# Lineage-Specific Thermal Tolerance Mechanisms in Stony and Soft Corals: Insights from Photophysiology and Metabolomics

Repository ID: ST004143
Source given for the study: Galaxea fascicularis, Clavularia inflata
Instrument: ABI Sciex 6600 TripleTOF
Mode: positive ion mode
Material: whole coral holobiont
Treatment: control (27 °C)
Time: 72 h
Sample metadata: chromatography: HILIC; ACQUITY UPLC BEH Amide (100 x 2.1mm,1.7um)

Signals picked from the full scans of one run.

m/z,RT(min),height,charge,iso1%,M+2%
610.427,1.62,3.7e6,2,70,-
105.070,1.62,3.3e6,-,-,-
161.133,1.62,2.8e6,-,-,-
542.332,1.62,2.7e6,-,-,-
119.086,1.62,2.2e6,-,-,-
95.086,1.62,2.0e6,-,-,-
135.092,1.62,2.0e6,-,-,-
140.093,1.62,2.0e6,-,-,-
81.070,1.62,1.8e6,-,-,-
751.477,1.62,1.6e6,-,-,-
399.140,1.62,1.4e6,-,-,-
511.289,1.62,1.3e6,-,-,-
109.101,1.62,1.3e6,-,-,-
149.107,1.62,1.3e6,-,-,-
640.235,1.62,1.1e6,-,-,-
165.139,1.62,1.1e6,-,-,-
231.211,1.62,1.0e6,-,-,-
204.124,1.62,1.0e6,-,-,-
533.272,1.63,1.5e7,1,29,-
530.333,1.63,1.5e7,1,30,9
493.280,1.63,1.4e7,1,32,-
275.201,1.63,1.3e7,1,19,-
215.179,1.63,1.0e7,1,18,-
495.296,1.63,7.1e6,1,30,-
175.148,1.63,4.6e6,-,-,-
173.132,1.63,3.7e6,-,-,-
213.164,1.63,2.8e6,-,-,-
159.117,1.63,2.6e6,-,-,-
165.114,1.63,2.4e6,-,-,-
847.588,1.63,2.1e6,1,50,-
163.148,1.63,2.0e6,-,-,-
117.070,1.63,1.9e6,-,-,-
796.523,1.63,1.7e6,-,-,-
347.222,1.63,1.7e6,-,-,-
183.117,1.63,1.4e6,-,-,-
557.344,1.63,1.4e6,-,-,-
513.305,1.63,1.2e6,-,-,-
129.070,1.63,1.1e6,-,-,-
99.055,1.64,1.5e7,-,-,-
96.056,1.64,9.2e6,-,-,-
549.247,1.64,5.4e6,1,34,-
551.262,1.64,3.1e6,-,-,-
85.040,1.64,3.0e6,-,-,-
171.117,1.64,2.7e6,-,-,-
388.254,1.64,2.1e6,-,-,-
190.109,1.64,1.9e6,-,-,-
187.148,1.64,1.8e6,-,-,-
145.101,1.64,1.6e6,-,-,-
203.129,1.64,1.5e6,-,-,-
346.331,1.64,1.5e6,-,-,-
345.206,1.64,1.1e6,-,-,-
284.295,1.65,4.8e6,-,-,-
85.076,1.65,3.5e6,-,-,-
143.118,1.65,2.0e6,-,-,-
182.092,1.65,1.3e6,-,-,-
113.107,1.65,1.0e6,-,-,-
574.432,1.66,8.9e6,1,37,-
596.413,1.66,4.1e6,1,32,-
828.271,1.66,2.2e6,-,-,-
85.051,1.66,1.8e6,-,-,-
828.634,1.66,1.5e6,-,-,-
217.195,1.66,1.4e6,-,-,-
88.076,1.66,1.2e6,-,-,-
291.118,1.66,1.0e6,-,-,-
110.071,1.68,1.4e7,-,-,-
98.071,1.68,1.2e7,-,-,-
84.056,1.68,9.1e6,-,-,-
99.067,1.68,3.0e6,-,-,-
139.098,1.68,2.9e6,-,-,-
137.082,1.68,2.8e6,-,-,-
150.103,1.68,2.5e6,-,-,-
125.107,1.68,2.3e6,-,-,-
87.092,1.68,1.9e6,-,-,-
235.206,1.68,1.7e6,-,-,-
184.087,1.68,1.5e6,-,-,-
147.067,1.68,1.3e6,-,-,-
309.242,1.68,1.2e6,-,-,-
673.234,1.68,1.1e6,-,-,-
151.087,1.68,1.0e6,-,-,-
349.274,1.69,1.1e7,1,28,-
111.092,1.69,5.3e6,-,-,-
154.123,1.69,3.6e6,-,-,-
325.237,1.69,3.5e6,-,-,-
122.097,1.69,3.1e6,-,-,-
166.098,1.69,2.0e6,-,-,-
103.050,1.69,1.2e6,-,-,-
124.087,1.70,1.4e7,-,-,-
560.416,1.70,5.2e6,1,36,-
88.956,1.70,3.9e6,-,-,-
846.584,1.70,3.7e6,-,-,-
582.398,1.70,2.4e6,1,37,-
331.263,1.70,2.0e6,-,-,-
150.066,1.70,1.7e6,-,-,-
176.034,1.70,1.6e6,-,-,-
233.190,1.70,1.4e6,-,-,-
141.102,1.70,1.1e6,-,-,-
285.242,1.71,3.6e6,-,-,-
113.071,1.71,2.8e6,-,-,-
200.093,1.71,2.2e6,-,-,-
307.227,1.71,1.2e6,-,-,-
797.722,1.71,1.1e6,-,-,-
178.098,1.72,1.5e6,-,-,-
336.239,1.73,3.1e6,-,-,-
215.129,1.73,1.3e6,-,-,-
109.029,1.73,1.1e6,-,-,-
97.029,1.73,1.1e6,-,-,-
363.251,1.74,7.3e6,1,19,-
356.154,1.74,5.9e6,-,-,-
584.354,1.74,2.3e6,-,-,-
153.114,1.74,1.4e6,-,-,-
820.616,1.74,1.3e6,-,-,-
548.504,1.74,1.2e6,-,-,-
125.071,1.75,3.6e6,-,-,-
228.124,1.75,1.4e6,-,-,-
318.229,1.75,1.3e6,-,-,-
432.198,1.75,1.1e6,-,-,-
176.082,1.75,1.1e6,-,-,-
430.190,1.75,1.0e6,-,-,-
89.068,1.76,3.7e6,-,-,-
632.439,1.76,3.3e6,2,54,-
532.384,1.76,2.0e6,-,-,-
432.280,1.76,1.8e6,-,-,-
159.092,1.76,1.7e6,-,-,-
825.607,1.76,1.7e6,-,-,-
804.582,1.76,1.6e6,-,-,-
554.366,1.76,1.4e6,-,-,-
311.237,1.76,1.3e6,-,-,-
587.319,1.76,1.1e6,-,-,-
797.528,1.76,1.0e6,-,-,-
403.284,1.77,4.2e6,-,-,-
294.279,1.77,3.4e6,1,28,-
128.107,1.77,2.2e6,-,-,-
582.364,1.79,1.8e6,-,-,-
834.578,1.79,1.3e6,-,-,-
312.290,1.79,1.3e6,-,-,-
357.155,1.79,1.1e6,-,-,-
387.140,1.80,8.1e6,1,21,-
818.603,1.80,7.3e6,1,48,-
101.071,1.80,4.1e6,-,-,-
147.092,1.80,1.9e6,-,-,-
98.097,1.80,1.7e6,-,-,-
556.348,1.81,3.5e6,1,35,-
267.211,1.81,1.7e6,-,-,-
806.568,1.81,1.5e6,-,-,-
297.185,1.81,1.1e6,-,-,-
177.077,1.81,1.1e6,-,-,-
557.402,1.81,1.0e6,-,-,-
820.572,1.82,1.3e7,-,-,-
285.221,1.82,4.5e6,-,-,-
371.145,1.82,2.0e6,-,-,-
796.718,1.82,1.7e6,-,-,-
377.269,1.83,1.4e7,1,24,-
561.304,1.83,3.2e6,-,-,-
790.573,1.83,1.5e6,-,-,-
394.136,1.83,1.1e6,-,-,-
524.393,1.83,9.9e5,-,-,-
280.263,1.84,6.8e6,1,22,-
298.274,1.84,2.3e6,-,-,-
75.055,1.84,1.0e6,-,-,-
174.077,1.85,1.9e6,-,-,-
72.081,1.85,1.5e6,-,-,-
605.246,1.85,1.0e6,-,-,-
824.602,1.86,2.9e6,-,-,-
345.336,1.86,1.8e6,-,-,-
955.546,1.86,1.4e6,-,-,-
754.571,1.86,1.2e6,-,-,-
200.118,1.86,1.2e6,-,-,-
515.319,1.86,1.1e6,-,-,-
313.274,1.87,3.6e6,-,-,-
173.132,1.87,2.9e6,-,-,-
654.454,1.87,2.3e6,2,54,-
159.117,1.87,1.9e6,-,-,-
529.371,1.87,1.7e6,-,-,-
524.416,1.87,1.6e6,-,-,-
169.101,1.87,1.4e6,-,-,-
239.179,1.89,8.4e6,1,27,-
535.288,1.89,6.0e6,1,31,-
229.195,1.89,6.0e6,1,19,-
275.200,1.89,3.9e6,-,-,-
806.611,1.89,3.3e6,-,-,-
542.332,1.89,3.3e6,-,-,-
407.374,1.89,3.1e6,-,-,-
300.290,1.89,2.3e6,-,-,-
353.269,1.89,2.0e6,-,-,-
632.598,1.89,2.0e6,1,49,-
145.101,1.89,1.5e6,-,-,-
619.586,1.89,1.4e6,-,-,-
547.252,1.89,1.4e6,-,-,-
119.086,1.89,1.3e6,-,-,-
263.237,1.89,1.1e6,-,-,-
117.070,1.89,1.1e6,-,-,-
784.612,1.90,9.3e6,-,-,-
215.179,1.90,8.6e6,1,13,-
282.279,1.90,8.6e6,1,20,-
780.635,1.90,8.0e6,1,49,-
821.575,1.90,7.1e6,1,83,-
259.206,1.90,7.0e6,-,-,-
530.333,1.90,4.9e6,1,38,-
794.651,1.90,4.9e6,1,58,-
347.222,1.90,4.5e6,1,23,-
